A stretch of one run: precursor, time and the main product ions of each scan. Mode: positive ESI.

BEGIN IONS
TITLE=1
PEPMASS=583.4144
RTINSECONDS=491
119.0578 63
121.0746 33
133.0743 42
143.0605 43
145.0773 56
147.0923 34
157.0775 100
159.0938 40
169.0800 38
171.0959 56
173.1107 69
183.0961 63
185.1105 39
195.0980 48
197.1125 39
199.1287 31
207.0978 31
209.1136 36
END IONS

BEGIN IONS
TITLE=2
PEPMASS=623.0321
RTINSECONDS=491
289.9308 4
331.9439 9
333.9420 4
339.1840 8
351.9515 5
353.9441 4
393.9624 19
413.9698 11
415.9672 11
455.9836 18
457.9798 4
475.9900 14
477.9854 29
478.9862 4
540.0036 81
541.0069 8
558.0167 27
623.0316 100
END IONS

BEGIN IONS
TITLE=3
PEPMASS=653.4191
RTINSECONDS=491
367.1799 100
368.1829 23
653.4186 32
END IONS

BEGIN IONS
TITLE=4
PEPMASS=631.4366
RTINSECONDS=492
135.0899 21
151.0873 21
159.0946 21
161.1084 24
173.1108 17
175.1269 18
179.0856 100
180.0892 16
279.1817 50
333.2335 28
355.1770 28
377.2372 27
595.4113 19
613.4285 30
614.4306 16
628.5156 37
629.5190 16
631.4366 16
END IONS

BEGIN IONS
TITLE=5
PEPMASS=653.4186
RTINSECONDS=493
367.1795 100
368.1822 21
369.1873 4
653.4180 30
END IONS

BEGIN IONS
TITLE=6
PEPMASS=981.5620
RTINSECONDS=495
86.0640 2
184.0514 2
299.1865 2
339.1771 2
355.1792 3
363.2449 2
623.4192 3
625.4112 2
626.4290 2
642.4147 2
667.4178 3
679.3300 12
680.3386 3
681.3320 2
705.3491 5
979.6360 3
979.7891 2
981.5619 100
END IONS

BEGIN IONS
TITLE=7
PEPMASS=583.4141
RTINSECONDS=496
105.0407 63
107.0567 56
119.0576 75
121.0741 62
133.0748 88
143.0597 71
145.0760 83
157.0786 100
171.0949 93
173.1102 69
183.0959 70
185.1115 53
195.0954 58
197.1116 54
199.1291 70
209.1141 90
223.1296 57
249.1493 64
END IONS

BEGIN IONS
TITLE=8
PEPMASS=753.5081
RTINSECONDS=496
184.0537 10
297.1373 3
317.1980 6
319.2141 7
339.1827 12
340.1872 3
361.2650 20
362.2719 5
392.2849 5
393.1952 3
465.2583 27
466.2621 11
467.2720 100
468.2766 36
469.2808 6
750.4796 6
751.4926 72
753.5078 61
END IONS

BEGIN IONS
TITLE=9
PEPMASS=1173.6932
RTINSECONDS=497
184.0578 2
226.9329 2
397.2850 2
623.4061 3
662.4126 2
667.5942 3
857.4851 29
858.4960 16
859.4939 3
860.5045 2
1173.6951 100
END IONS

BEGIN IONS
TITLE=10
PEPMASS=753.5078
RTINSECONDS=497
184.0517 6
319.2124 4
361.2639 7
392.2878 4
465.2561 7
466.2615 3
467.2729 100
468.2766 34
469.2800 6
751.4955 11
753.5078 36
END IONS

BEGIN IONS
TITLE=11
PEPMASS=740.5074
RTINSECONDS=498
99.0865 4
123.0905 4
155.1531 3
163.9859 3
169.1714 5
184.0526 100
185.0564 9
316.1971 4
381.3301 6
411.2085 6
425.2979 5
437.3904 4
555.4974 78
556.4991 31
557.5040 6
737.5054 6
738.5513 8
END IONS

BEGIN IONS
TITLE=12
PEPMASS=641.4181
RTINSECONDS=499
262.2375 5
264.2528 3
280.2494 3
339.1833 5
355.1792 100
356.1818 22
357.1836 4
500.4795 5
502.4950 7
518.4910 4
520.5079 5
641.4178 43
END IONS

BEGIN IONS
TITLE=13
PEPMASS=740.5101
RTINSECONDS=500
85.0675 6
99.0869 3
124.9732 4
184.0526 100
185.0574 5
316.1985 4
381.3279 4
465.2273 5
555.4976 57
556.5013 20
557.5007 5
613.5558 4
737.5018 4
738.5024 3
738.5723 4
END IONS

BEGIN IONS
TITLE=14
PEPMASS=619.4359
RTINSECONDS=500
269.9239 5
287.9347 4
289.9303 4
290.9149 4
331.9416 8
351.9501 8
352.9334 3
373.9554 4
393.9637 18
413.9692 13
415.9665 12
455.9824 15
457.9755 6
475.9905 21
477.9856 35
540.0035 100
541.0059 7
558.0165 30
END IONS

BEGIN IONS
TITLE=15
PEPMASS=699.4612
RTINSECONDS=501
109.0704 6
137.0351 8
153.1033 6
175.0526 8
177.0684 7
352.1860 7
353.2030 7
367.1776 26
381.1968 7
411.2083 28
412.2137 15
446.3201 6
451.2802 22
452.2784 9
696.3887 7
697.4199 30
697.5305 6
699.4579 100
END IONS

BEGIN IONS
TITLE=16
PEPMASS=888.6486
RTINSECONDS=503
104.0772 40
184.0533 25
207.9799 6
328.1067 11
482.3565 29
483.3585 8
510.3905 20
511.3889 8
518.4897 8
520.5078 7
544.3179 5
701.6058 22
702.6149 9
819.6110 5
870.6326 9
871.6336 6
886.6115 10
888.6543 100
END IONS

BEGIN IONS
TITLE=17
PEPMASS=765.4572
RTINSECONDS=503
184.0528 100
185.0575 4
709.5079 4
763.5062 8
765.4583 10
END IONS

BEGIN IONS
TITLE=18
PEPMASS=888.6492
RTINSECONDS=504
104.0777 55
184.0534 51
328.1062 14
482.3570 23
483.3588 9
492.3777 5
510.3881 31
511.3909 6
518.4924 6
520.5082 7
521.5069 6
701.6075 35
702.6136 17
870.6337 12
871.6438 6
885.6971 5
886.6213 10
888.6503 100
END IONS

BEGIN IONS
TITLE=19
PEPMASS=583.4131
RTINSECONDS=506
119.0568 57
121.0735 55
133.0754 46
143.0595 49
145.0768 100
157.0779 88
171.0955 77
173.1106 65
183.0966 76
185.1125 51
191.1221 43
197.1136 43
199.1282 56
207.0996 56
209.1131 70
221.1140 46
223.1300 69
247.1323 44
END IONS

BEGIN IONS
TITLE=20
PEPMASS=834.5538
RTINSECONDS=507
85.0686 8
113.1044 6
137.0333 5
169.1727 8
183.1889 6
184.0530 100
197.2058 6
253.2723 5
305.1992 38
306.2048 4
309.3058 5
392.2382 8
631.5320 55
632.5300 29
633.5375 5
649.5431 14
650.5421 9
832.5942 13
END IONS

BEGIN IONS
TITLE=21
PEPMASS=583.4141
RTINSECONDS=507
119.0577 66
133.0746 53
143.0593 68
145.0762 64
157.0777 100
159.0938 59
171.0952 91
173.1102 60
183.0962 80
195.0959 65
197.1142 67
199.1290 51
207.0978 51
209.1127 95
235.1309 62
247.1317 52
249.1483 47
283.1927 61
END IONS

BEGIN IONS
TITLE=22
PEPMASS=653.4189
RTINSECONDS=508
84.9972 1
325.2029 1
329.2317 1
339.1840 3
339.2469 1
341.1976 1
353.1982 3
367.1789 40
368.1848 13
651.4364 2
653.4184 100
END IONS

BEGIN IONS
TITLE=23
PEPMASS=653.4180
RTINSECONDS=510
144.0790 6
147.9924 8
184.0553 6
339.1794 13
339.2427 6
341.1936 8
353.1987 26
367.1772 25
368.1874 9
369.1899 6
525.5139 7
526.4562 12
527.4544 5
544.4655 10
650.4197 8
651.4238 6
651.4795 12
653.4199 100
END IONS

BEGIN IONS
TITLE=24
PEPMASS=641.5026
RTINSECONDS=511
260.2223 33
261.2288 10
262.2392 18
264.2537 13
280.2488 18
334.2979 28
355.1777 12
498.4651 67
499.4678 37
500.4794 31
501.4772 10
502.4963 25
516.4758 100
517.4775 36
518.4875 42
519.4904 12
520.5027 17
638.5143 20
END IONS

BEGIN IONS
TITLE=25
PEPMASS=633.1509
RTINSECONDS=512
133.0746 2
179.0868 2
184.8691 2
262.2388 3
266.9848 2
293.1614 2
301.0461 3
355.0649 2
356.0627 3
357.0597 3
486.4598 4
487.4717 7
488.4642 3
504.4782 4
505.4761 6
506.4811 2
631.4420 2
633.1525 100
END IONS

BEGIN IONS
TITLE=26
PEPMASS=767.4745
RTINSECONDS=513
146.9558 3
184.0526 100
185.0568 7
491.2582 7
517.2754 9
709.5193 4
767.4756 47
END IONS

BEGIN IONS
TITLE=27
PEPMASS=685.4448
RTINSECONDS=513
84.9947 6
308.2809 3
339.1835 10
353.2026 4
355.1805 4
357.1999 3
397.1931 3
399.2067 100
400.2087 23
401.2145 3
530.5280 5
548.5443 5
682.4260 3
682.5999 37
683.4280 16
683.5197 4
683.6053 22
685.4451 42
END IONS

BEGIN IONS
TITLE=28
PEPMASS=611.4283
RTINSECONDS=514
93.0391 8
109.0728 7
133.0740 7
159.0932 7
200.9333 11
223.0456 13
282.2709 7
284.9993 7
337.1703 29
338.1743 9
355.0619 26
355.1801 100
356.1800 19
359.2112 14
593.4163 14
594.4218 11
609.4245 13
611.4291 61
END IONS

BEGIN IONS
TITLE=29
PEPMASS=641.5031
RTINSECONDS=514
95.0531 21
260.2234 31
262.2381 18
264.2579 21
280.2505 23
334.3041 18
498.4671 64
499.4658 40
500.4775 66
502.4937 33
516.4739 100
517.4758 45
518.4887 72
519.4918 18
520.5075 43
638.5129 21
639.4044 20
639.5193 19
END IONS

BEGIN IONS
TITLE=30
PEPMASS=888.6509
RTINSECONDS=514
104.0773 62
184.0520 37
207.9786 8
328.1082 9
357.2716 6
368.0419 6
482.3556 39
492.3802 6
510.3844 32
511.3888 8
519.4962 6
520.5044 9
701.6127 17
702.6102 10
870.6332 12
871.6393 5
886.6249 15
888.6478 100
END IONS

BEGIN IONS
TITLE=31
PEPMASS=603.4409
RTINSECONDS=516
107.0545 26
121.0739 15
133.0764 20
135.0910 20
137.1058 17
145.0747 17
147.0956 19
159.0922 34
161.1098 21
163.1252 22
177.1418 19
187.1291 19
189.1073 18
253.1817 20
287.2246 17
299.1877 38
317.2028 19
601.4609 100
END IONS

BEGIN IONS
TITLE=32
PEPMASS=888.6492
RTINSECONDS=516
85.0703 5
104.0766 62
184.0534 36
207.9773 7
328.1051 10
482.3558 32
502.4926 7
510.3919 27
511.3900 14
518.4896 11
520.5078 6
544.3204 6
701.6138 21
702.6115 13
870.6401 9
871.6508 5
886.6125 10
888.6501 100
END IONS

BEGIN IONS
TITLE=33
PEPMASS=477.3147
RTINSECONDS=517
71.0408 5
135.0543 5
135.0918 5
153.0316 25
165.0700 27
173.1085 5
175.1227 7
184.0519 6
193.0219 6
198.9478 5
226.0639 5
253.0508 8
339.1837 9
341.1826 5
365.1838 32
475.3115 5
477.3159 100
END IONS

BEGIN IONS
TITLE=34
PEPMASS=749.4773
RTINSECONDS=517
184.0524 100
185.0559 6
339.1827 27
340.1870 4
361.2651 6
433.2669 13
434.2698 4
746.6107 6
747.5988 3
749.4781 82
END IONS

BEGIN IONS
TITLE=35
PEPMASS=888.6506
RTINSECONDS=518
104.0767 48
184.0517 41
236.2221 5
482.3575 21
483.3582 10
510.3871 34
511.4090 6
518.4947 5
520.5011 7
683.5971 7
701.6073 23
702.6213 5
759.5363 7
870.6374 11
871.6638 5
885.5613 7
885.7125 5
888.6509 100
END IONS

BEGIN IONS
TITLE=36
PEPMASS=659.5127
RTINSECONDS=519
137.0342 12
245.2119 6
262.2388 64
263.2411 13
274.2387 6
292.2507 6
296.2441 15
297.2537 6
350.2967 4
486.4600 8
498.4604 6
516.4748 70
517.4782 33
518.4778 8
534.4851 100
535.4904 41
536.4933 7
657.4478 5
END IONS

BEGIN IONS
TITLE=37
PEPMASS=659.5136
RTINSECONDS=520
137.0341 19
245.2105 7
262.2388 77
263.2418 17
274.2396 4
278.2338 7
292.2509 7
296.2472 18
350.2952 6
411.2790 5
486.4647 10
498.4622 6
516.4754 86
517.4785 32
518.4839 7
534.4854 100
535.4906 39
536.4984 6
END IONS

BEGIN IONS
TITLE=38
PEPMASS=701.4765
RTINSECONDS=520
121.0717 2
153.0313 2
163.1261 2
169.9730 3
184.0519 5
262.2424 6
325.2609 2
355.1895 2
357.1927 2
385.1936 2
451.2755 32
452.2820 10
502.4498 2
639.4000 2
642.5002 2
698.4486 3
699.4540 5
701.4776 100
END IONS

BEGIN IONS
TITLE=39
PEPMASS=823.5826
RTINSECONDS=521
184.0526 100
206.9867 9
236.2205 55
237.2242 10
250.0335 9
264.2538 64
277.1680 15
286.0559 81
502.4950 20
520.5046 17
521.5108 9
522.2743 10
550.3085 11
603.4977 33
604.5001 15
635.5247 14
805.5748 52
806.5737 38
END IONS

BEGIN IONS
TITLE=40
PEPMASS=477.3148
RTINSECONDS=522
125.0321 12
135.0178 9
153.0304 65
154.0325 7
171.0427 43
172.0451 4
189.0543 2
253.0568 3
305.1586 12
306.1656 3
365.1841 21
366.1884 6
417.2911 15
418.2942 4
477.3139 100
END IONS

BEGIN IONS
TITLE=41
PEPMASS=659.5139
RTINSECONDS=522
126.0036 5
245.2109 6
262.2388 70
263.2428 15
292.2505 6
296.2469 19
297.2496 4
350.2963 7
486.4638 8
487.4659 5
498.4654 6
516.4753 88
517.4784 36
518.4821 6
534.4865 100
535.4893 37
536.4947 9
657.4355 4
END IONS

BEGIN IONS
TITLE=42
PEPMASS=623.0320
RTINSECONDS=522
289.9303 6
331.9432 8
339.1836 6
351.9484 5
393.9633 16
413.9721 10
415.9678 8
455.9825 15
457.9807 7
475.9889 17
477.9857 29
478.9801 5
540.0042 79
541.0060 7
558.0153 25
559.0179 4
623.0321 100
END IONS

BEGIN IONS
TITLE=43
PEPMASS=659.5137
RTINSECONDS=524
245.2094 4
262.2380 73
263.2414 16
278.2366 4
292.2500 7
296.2451 16
350.2935 5
355.1792 5
486.4634 7
487.4685 4
498.4617 7
516.4759 80
517.4793 30
518.4844 7
534.4855 100
535.4889 36
536.4933 6
657.4388 7
END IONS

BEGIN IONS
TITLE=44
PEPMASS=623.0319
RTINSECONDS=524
289.9298 6
291.9275 4
331.9442 7
339.1831 7
351.9527 5
352.9359 4
353.9462 4
393.9633 14
413.9697 10
415.9678 9
455.9850 13
457.9806 4
475.9877 16
477.9862 31
540.0039 83
541.0078 9
558.0143 27
623.0317 100
END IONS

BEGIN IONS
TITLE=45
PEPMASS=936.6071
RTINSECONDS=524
347.0862 1
473.2964 1
566.5491 1
681.5953 1
768.4868 1
793.4918 1
794.4879 1
879.5927 1
933.5789 1
936.6073 100
END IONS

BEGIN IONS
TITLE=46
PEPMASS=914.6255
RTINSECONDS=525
179.1578 22
257.2117 100
258.2136 23
274.2385 42
275.2244 40
280.2501 80
376.3136 35
394.3250 48
536.4801 30
554.4910 90
555.4948 37
556.5046 21
572.5020 85
573.5055 37
734.5581 29
896.6129 24
897.6140 18
910.7143 19
END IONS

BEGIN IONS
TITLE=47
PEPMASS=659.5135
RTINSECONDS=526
245.2108 5
262.2386 74
263.2423 17
278.2353 6
292.2499 6
296.2461 16
350.2998 5
355.1790 8
486.4631 9
498.4669 5
499.4689 4
516.4756 78
517.4792 31
518.4822 6
534.4850 100
535.4872 38
536.4918 9
657.4364 6
END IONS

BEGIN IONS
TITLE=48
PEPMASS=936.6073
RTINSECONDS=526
184.0536 1
324.9922 1
368.0385 1
518.4943 1
566.5491 3
567.5541 1
625.4177 1
681.5805 1
767.4673 1
793.5038 1
794.4852 1
795.4937 1
796.6280 1
879.5891 1
882.5787 1
933.6197 1
934.5681 1
936.6074 100
END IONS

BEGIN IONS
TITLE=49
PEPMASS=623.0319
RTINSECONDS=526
287.9330 4
289.9308 5
291.9247 4
331.9436 8
339.1838 5
351.9503 5
393.9632 14
413.9695 11
415.9674 11
455.9825 14
457.9796 4
475.9899 17
477.9846 32
478.9828 4
540.0041 76
541.0073 9
558.0150 24
623.0323 100
END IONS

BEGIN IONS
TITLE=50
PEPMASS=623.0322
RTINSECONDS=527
289.9294 6
311.9370 4
331.9427 9
339.1825 5
351.9513 6
393.9651 15
413.9705 11
415.9659 12
455.9836 15
457.9795 4
475.9897 16
477.9859 28
478.9821 4
540.0036 84
541.0051 9
558.0146 25
623.0319 100
END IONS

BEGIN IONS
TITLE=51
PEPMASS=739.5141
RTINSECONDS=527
184.0520 49
263.1476 100
264.1511 21
361.2623 12
434.3341 7
449.2563 8
450.2620 10
465.2570 21
466.2597 7
483.2667 16
537.3532 29
538.3550 12
587.4588 7
721.5009 28
722.5090 19
736.5073 14
737.5023 19
739.5129 77
END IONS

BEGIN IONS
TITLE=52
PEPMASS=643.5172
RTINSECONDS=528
256.2462 8
262.2382 63
263.2406 12
264.2536 24
280.2496 21
498.4606 9
500.4792 76
501.4850 31
502.4960 35
516.4727 9
518.4904 100
519.4929 31
520.5074 33
521.5049 11
522.5212 36
640.5153 9
641.4258 13
641.5197 8
END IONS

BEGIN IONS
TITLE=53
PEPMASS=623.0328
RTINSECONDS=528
289.9307 6
290.9144 5
331.9429 9
339.1838 6
351.9521 8
373.9571 4
393.9627 23
413.9709 13
415.9668 11
455.9824 18
457.9816 5
475.9891 19
477.9854 33
478.9863 5
540.0038 91
541.0065 10
558.0148 30
623.0319 100
END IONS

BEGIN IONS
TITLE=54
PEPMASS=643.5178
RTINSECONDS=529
256.2484 8
262.2384 62
263.2439 14
264.2530 24
280.2506 32
498.4666 8
500.4787 98
501.4825 40
502.4971 29
503.4964 10
506.4882 11
518.4901 100
519.4943 37
520.5048 41
521.5044 8
522.5199 36
641.4251 8
641.5197 8
END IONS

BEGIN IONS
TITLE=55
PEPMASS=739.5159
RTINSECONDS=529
182.0382 11
184.0522 100
263.1453 32
301.2025 10
313.2629 12
361.2670 26
434.3313 11
449.2596 12
450.2659 18
451.2686 18
537.3527 11
587.4634 13
613.5520 28
679.4671 40
722.5012 10
736.5013 48
737.5024 34
739.5170 49
END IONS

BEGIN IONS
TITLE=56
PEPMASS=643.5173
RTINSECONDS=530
163.1221 7
250.2381 12
262.2390 59
263.2412 15
264.2539 14
280.2505 35
488.4790 11
500.4786 100
501.4832 43
502.4916 26
503.4980 9
506.4902 7
518.4907 92
519.4919 36
520.5077 27
522.5238 21
640.5133 8
641.4293 9
END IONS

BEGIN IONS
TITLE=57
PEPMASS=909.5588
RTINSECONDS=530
104.0763 2
132.0760 1
184.0517 2
207.9773 1
313.2645 1
314.2639 1
572.5055 1
653.3141 2
654.3163 1
659.3600 6
660.3626 2
661.3717 1
667.6035 1
747.5109 1
851.5596 3
852.5534 1
906.7704 1
909.5590 100
END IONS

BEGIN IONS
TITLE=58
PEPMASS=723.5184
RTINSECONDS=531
95.0541 17
135.0919 21
147.0923 11
184.0526 83
185.0538 14
215.1607 20
233.1716 15
307.2140 30
313.2635 98
314.2668 20
467.2709 58
545.4554 21
585.5213 75
586.5233 29
720.4857 11
720.5721 15
721.5099 38
723.5200 100
END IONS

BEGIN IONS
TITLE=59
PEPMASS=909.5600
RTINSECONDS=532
104.0778 3
132.0765 3
184.0546 2
259.1559 1
282.9600 1
313.2651 2
497.3038 2
520.5048 1
572.3880 1
653.3192 2
659.3654 9
660.3652 3
667.5984 1
747.4989 1
851.5552 2
906.7440 1
906.8005 1
909.5580 100
END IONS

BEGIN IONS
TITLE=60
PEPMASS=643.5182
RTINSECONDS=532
121.0735 6
250.2390 6
262.2391 65
263.2414 10
264.2526 15
280.2507 29
281.2573 7
488.4813 9
500.4794 97
501.4834 35
502.4897 19
506.4846 8
518.4904 100
519.4935 31
520.5037 25
521.5076 6
522.5211 19
641.4271 6
END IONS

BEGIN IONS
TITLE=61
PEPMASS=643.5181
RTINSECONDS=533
95.0548 6
245.2101 4
256.2480 5
262.2384 75
263.2419 16
264.2553 9
280.2501 28
281.2550 6
334.3003 6
500.4799 100
501.4822 40
502.4919 18
503.4980 5
518.4902 96
519.4927 40
520.5015 17
522.5220 14
641.4189 6
END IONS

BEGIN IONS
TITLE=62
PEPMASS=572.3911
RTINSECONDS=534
175.0906 2
202.1038 7
220.1190 4
230.1026 4
248.1131 19
249.1142 4
266.1240 17
267.1272 3
288.1079 4
348.1343 4
400.2368 12
401.2443 3
460.2616 20
461.2667 5
462.2681 2
512.3701 17
513.3676 5
572.3908 100
END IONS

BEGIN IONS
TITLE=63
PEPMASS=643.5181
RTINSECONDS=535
95.0540 4
109.0724 3
133.0753 3
245.2101 3
256.2491 4
262.2384 72
263.2426 15
280.2502 27
281.2526 5
334.2997 5
500.4792 100
501.4828 40
502.4902 11
518.4902 100
519.4939 38
520.4998 13
522.5215 4
625.5066 5
END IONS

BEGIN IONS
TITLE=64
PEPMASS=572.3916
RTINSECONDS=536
107.0563 11
173.0744 9
173.1137 9
193.0672 8
202.1079 7
220.1177 8
248.1155 28
266.1255 20
331.2309 8
368.7905 7
377.2406 6
460.2684 21
461.2658 8
461.3099 10
512.3682 25
569.4368 11
570.4111 8
572.3915 100
END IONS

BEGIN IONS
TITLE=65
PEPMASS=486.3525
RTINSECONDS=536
128.1125 3
262.0923 6
263.0960 3
270.2324 5
374.2231 39
375.2255 15
483.2877 3
486.3521 100
END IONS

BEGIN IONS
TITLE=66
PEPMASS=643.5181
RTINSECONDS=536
95.0543 4
119.0579 3
245.2108 4
256.2486 4
262.2386 68
263.2417 13
280.2505 26
281.2542 5
334.3013 4
500.4794 99
501.4832 40
502.4869 7
518.4902 100
519.4936 37
520.4974 8
625.5065 4
END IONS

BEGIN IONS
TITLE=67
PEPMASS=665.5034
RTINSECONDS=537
129.9765 14
137.0338 7
147.9892 75
175.0537 5
300.2787 9
359.2086 6
381.1955 6
409.2650 8
538.5178 37
539.5174 13
540.4728 89
541.4764 36
542.4789 7
558.4828 100
559.4886 41
560.4893 7
607.4129 6
665.4998 98
END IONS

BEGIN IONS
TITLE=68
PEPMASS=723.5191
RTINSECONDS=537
98.9538 1
173.1099 1
175.0521 3
184.0531 15
185.0560 3
203.1596 1
262.2426 2
467.2714 12
468.2773 4
500.4810 2
518.4938 4
585.5236 8
586.5250 3
662.5213 2
720.5041 2
720.5706 2
721.4969 10
723.5191 100
END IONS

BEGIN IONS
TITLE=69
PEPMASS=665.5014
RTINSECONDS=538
129.9756 14
147.9890 84
282.2635 3
300.2767 8
321.1705 5
381.1964 5
538.5176 30
539.5201 11
540.4738 95
541.4766 32
542.4819 7
558.4833 93
559.4891 44
560.4928 7
665.4997 100
END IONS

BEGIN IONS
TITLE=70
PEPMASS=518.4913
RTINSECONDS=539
79.0219 5
81.0358 5
91.0228 6
93.0384 8
109.0700 8
119.0559 7
133.0749 6
245.2058 5
256.2467 9
262.2384 28
263.2320 4
280.2508 41
281.2543 14
334.3050 7
500.4793 100
501.4832 58
502.4863 14
518.4930 48
END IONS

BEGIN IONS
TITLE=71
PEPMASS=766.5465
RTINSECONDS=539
184.0528 100
185.0560 7
211.8982 10
213.9156 7
229.9105 5
265.2364 5
339.2798 12
507.1672 14
509.1742 5
518.4868 4
625.5201 51
626.5218 27
627.5239 5
709.5149 4
711.3933 6
729.4061 9
743.3824 6
763.4832 4
END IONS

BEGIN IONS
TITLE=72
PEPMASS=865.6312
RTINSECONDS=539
86.0637 4
104.0771 22
184.0529 46
236.2202 11
264.2538 11
286.0541 4
310.0945 23
328.1052 93
329.1093 15
346.1181 4
685.6155 13
723.5146 4
847.6190 24
848.6251 15
849.6396 6
862.6171 4
863.6119 4
865.6327 100
END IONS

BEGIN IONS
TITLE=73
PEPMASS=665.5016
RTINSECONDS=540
129.9765 15
137.0336 6
147.9889 82
175.0535 3
300.2782 6
500.4789 4
518.4941 3
538.5170 32
539.5236 9
540.4734 94
541.4772 31
542.4800 8
558.4846 100
559.4880 43
560.4941 5
665.5000 97
END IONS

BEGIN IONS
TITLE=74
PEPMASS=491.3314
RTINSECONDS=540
121.0757 4
181.0614 4
203.0899 6
379.2041 26
380.2085 4
488.4174 5
491.3313 100
END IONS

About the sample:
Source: Lobophytum sp.
Instrument: maXis
Material: soft coral extract
Dataset: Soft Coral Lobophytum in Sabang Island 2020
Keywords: Soft Coral, Diterpene, Cembranoids
Repository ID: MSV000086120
